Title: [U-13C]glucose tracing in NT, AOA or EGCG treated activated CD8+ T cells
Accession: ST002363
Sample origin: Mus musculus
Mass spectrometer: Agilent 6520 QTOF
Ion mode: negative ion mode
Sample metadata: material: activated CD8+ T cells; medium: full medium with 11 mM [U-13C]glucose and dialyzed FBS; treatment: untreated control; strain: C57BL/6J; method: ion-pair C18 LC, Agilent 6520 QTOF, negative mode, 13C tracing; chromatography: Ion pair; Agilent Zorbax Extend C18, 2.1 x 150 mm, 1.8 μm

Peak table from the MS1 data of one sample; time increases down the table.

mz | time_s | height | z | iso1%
253.001 | 140 | 1.3e3 | - | -
360.999 | 140 | 1.8e3 | - | -
223.013 | 140 | 1.6e3 | - | -
379.001 | 140 | 1.4e3 | - | -
223.010 | 141 | 1.5e3 | - | -
177.015 | 141 | 3.7e3 | - | -
173.010 | 141 | 2.5e3 | - | -
264.994 | 141 | 2.0e3 | - | -
176.019 | 141 | 1.7e3 | - | -
178.025 | 141 | 1.7e3 | - | -
132.028 | 141 | 1.7e3 | - | -
303.004 | 141 | 1.4e3 | - | -
246.998 | 141 | 1.4e3 | - | -
357.003 | 141 | 1.9e3 | - | -
280.997 | 141 | 1.8e3 | - | -
375.006 | 141 | 1.6e3 | - | -
262.998 | 141 | 1.5e3 | - | -
207.004 | 141 | 1.4e3 | - | -
429.008 | 141 | 1.2e3 | - | -
130.022 | 141 | 2.4e3 | - | -
387.014 | 141 | 1.7e3 | - | -
453.004 | 141 | 1.4e3 | - | -
353.021 | 141 | 1.3e3 | - | -
299.003 | 141 | 1.3e3 | - | -
351.004 | 142 | 1.6e3 | - | -
287.002 | 142 | 1.4e3 | - | -
369.009 | 142 | 1.3e3 | - | -
385.001 | 142 | 1.3e3 | - | -
103.030 | 142 | 1.2e3 | - | -
389.004 | 142 | 1.4e3 | - | -
264.997 | 142 | 1.8e3 | - | -
349.005 | 142 | 1.3e3 | - | -
251.002 | 142 | 1.3e3 | - | -
317.002 | 142 | 1.6e3 | - | -
319.000 | 142 | 1.5e3 | - | -
371.009 | 142 | 1.5e3 | - | -
197.807 | 142 | 1.3e3 | - | -
411.001 | 142 | 1.3e3 | - | -
469.015 | 142 | 1.2e3 | - | -
467.009 | 142 | 1.2e3 | - | -
473.008 | 142 | 1.2e3 | - | -
283.005 | 143 | 1.5e3 | - | -
451.015 | 143 | 1.3e3 | - | -
419.009 | 143 | 1.5e3 | - | -
256.998 | 143 | 1.5e3 | - | -
353.025 | 143 | 1.6e3 | - | -
228.997 | 143 | 1.4e3 | - | -
276.996 | 143 | 2.7e3 | - | -
246.998 | 143 | 1.8e3 | - | -
435.009 | 143 | 1.3e3 | - | -
325.003 | 144 | 1.6e3 | - | -
327.003 | 144 | 1.5e3 | - | -
441.005 | 144 | 1.4e3 | - | -
385.008 | 144 | 1.4e3 | - | -
345.002 | 144 | 1.6e3 | - | -
383.010 | 144 | 1.3e3 | - | -
162.994 | 144 | 1.3e3 | - | -
321.006 | 144 | 1.6e3 | - | -
369.003 | 144 | 1.5e3 | - | -
317.005 | 144 | 1.4e3 | - | -
395.002 | 144 | 1.3e3 | - | -
445.007 | 144 | 1.3e3 | - | -
313.001 | 144 | 1.4e3 | - | -
292.999 | 144 | 1.2e3 | - | -
387.009 | 145 | 1.4e3 | - | -
407.005 | 145 | 1.4e3 | - | -
365.008 | 145 | 1.3e3 | - | -
267.001 | 145 | 1.2e3 | - | -
269.000 | 145 | 1.8e3 | - | -
223.013 | 145 | 1.3e3 | - | -
234.996 | 145 | 1.3e3 | - | -
421.009 | 145 | 1.3e3 | - | -
218.992 | 145 | 1.8e3 | - | -
289.006 | 145 | 1.7e3 | - | -
238.998 | 145 | 1.3e3 | - | -
389.001 | 145 | 1.3e3 | - | -
212.997 | 145 | 1.3e3 | - | -
353.033 | 146 | 1.9e3 | - | -
393.003 | 146 | 1.6e3 | - | -
230.997 | 146 | 1.3e3 | - | -
453.007 | 146 | 1.3e3 | - | -
471.010 | 146 | 1.3e3 | - | -
469.015 | 146 | 1.3e3 | - | -
437.010 | 146 | 1.6e3 | - | -
273.013 | 146 | 2.0e3 | - | -
321.005 | 146 | 1.6e3 | - | -
397.006 | 146 | 1.4e3 | - | -
473.001 | 146 | 1.2e3 | - | -
455.011 | 147 | 1.6e3 | - | -
328.999 | 147 | 1.4e3 | - | -
260.997 | 147 | 1.3e3 | - | -
329.004 | 147 | 1.2e3 | - | -
315.002 | 147 | 1.2e3 | - | -
333.008 | 147 | 1.7e3 | - | -
313.005 | 147 | 1.3e3 | - | -
501.013 | 147 | 1.2e3 | - | -
457.008 | 147 | 1.3e3 | - | -
294.997 | 148 | 1.7e3 | - | -
385.004 | 148 | 1.4e3 | - | -
383.009 | 148 | 1.3e3 | - | -
344.997 | 148 | 1.2e3 | - | -
207.000 | 148 | 1.2e3 | - | -
491.005 | 148 | 1.2e3 | - | -
326.998 | 148 | 1.7e3 | - | -
335.004 | 148 | 1.6e3 | - | -
242.994 | 148 | 1.2e3 | - | -
309.000 | 148 | 2.4e3 | - | -
287.005 | 148 | 1.5e3 | - | -
244.995 | 148 | 2.7e3 | - | -
399.006 | 148 | 1.3e3 | - | -
236.993 | 148 | 1.2e3 | - | -
378.998 | 148 | 1.5e3 | - | -
278.995 | 148 | 1.5e3 | - | -
363.001 | 148 | 1.5e3 | - | -
127.003 | 148 | 1.4e3 | - | -
487.012 | 148 | 1.2e3 | - | -
381.002 | 149 | 1.6e3 | - | -
371.007 | 149 | 1.4e3 | - | -
252.998 | 149 | 1.7e3 | - | -
301.003 | 149 | 1.6e3 | 1 | 27
262.998 | 149 | 1.5e3 | - | -
385.006 | 149 | 1.4e3 | - | -
403.011 | 149 | 1.2e3 | - | -
180.990 | 149 | 1.7e3 | - | -
251.000 | 149 | 1.7e3 | - | -
317.005 | 149 | 1.5e3 | - | -
225.000 | 149 | 1.5e3 | - | -
268.996 | 149 | 2.0e3 | - | -
351.008 | 149 | 1.4e3 | - | -
355.009 | 150 | 2.1e3 | - | -
223.010 | 150 | 1.6e3 | - | -
387.014 | 150 | 1.5e3 | - | -
415.011 | 150 | 1.3e3 | - | -
218.990 | 150 | 2.1e3 | - | -
439.009 | 150 | 1.4e3 | - | -
249.977 | 150 | 1.3e3 | - | -
287.001 | 150 | 1.6e3 | - | -
298.999 | 150 | 1.5e3 | - | -
413.006 | 150 | 1.2e3 | - | -
423.005 | 150 | 1.5e3 | - | -
326.998 | 151 | 1.7e3 | - | -
417.009 | 151 | 1.6e3 | - | -
337.007 | 151 | 1.6e3 | - | -
421.007 | 151 | 1.4e3 | - | -
168.996 | 151 | 1.3e3 | - | -
244.993 | 151 | 3.0e3 | - | -
307.001 | 151 | 2.0e3 | - | -
321.007 | 151 | 1.5e3 | - | -
294.994 | 151 | 1.5e3 | - | -
403.007 | 151 | 1.3e3 | - | -
383.009 | 151 | 1.2e3 | - | -
311.002 | 151 | 1.2e3 | - | -
371.009 | 151 | 1.2e3 | - | -
180.990 | 151 | 1.8e3 | - | -
369.005 | 151 | 1.6e3 | - | -
228.998 | 151 | 1.5e3 | - | -
353.040 | 152 | 2.5e3 | - | -
230.994 | 152 | 1.5e3 | - | -
411.004 | 152 | 1.4e3 | - | -
159.009 | 152 | 1.4e3 | - | -
162.994 | 152 | 1.4e3 | - | -
381.001 | 152 | 1.3e3 | - | -
439.012 | 152 | 1.2e3 | - | -
259.001 | 152 | 3.1e3 | - | -
273.013 | 152 | 2.2e3 | - | -
301.001 | 152 | 1.8e3 | - | -
451.010 | 152 | 1.2e3 | - | -
305.008 | 152 | 1.7e3 | - | -
367.006 | 152 | 1.4e3 | - | -
162.995 | 152 | 1.7e3 | - | -
173.007 | 152 | 1.3e3 | - | -
475.009 | 152 | 1.2e3 | - | -
276.996 | 153 | 2.7e3 | - | -
264.996 | 153 | 2.5e3 | - | -
391.002 | 153 | 1.8e3 | - | -
371.005 | 153 | 1.4e3 | - | -
453.012 | 153 | 1.2e3 | - | -
303.005 | 153 | 1.2e3 | - | -
330.998 | 153 | 1.6e3 | - | -
262.996 | 153 | 1.5e3 | - | -
223.013 | 153 | 1.4e3 | - | -
419.012 | 153 | 1.3e3 | - | -
405.008 | 153 | 1.9e3 | - | -
273.010 | 154 | 1.7e3 | - | -
256.998 | 154 | 1.6e3 | - | -
212.996 | 154 | 1.4e3 | - | -
228.998 | 154 | 1.5e3 | - | -
421.011 | 154 | 1.3e3 | - | -
469.017 | 154 | 1.2e3 | - | -
321.004 | 154 | 1.8e3 | - | -
345.000 | 154 | 1.6e3 | - | -
387.010 | 155 | 1.5e3 | - | -
283.002 | 155 | 1.5e3 | - | -
315.008 | 155 | 1.5e3 | - | -
323.007 | 155 | 2.3e3 | - | -
329.002 | 155 | 1.6e3 | - | -
401.007 | 155 | 1.4e3 | - | -
238.997 | 155 | 1.4e3 | - | -
317.006 | 155 | 1.6e3 | - | -
191.008 | 155 | 1.5e3 | - | -
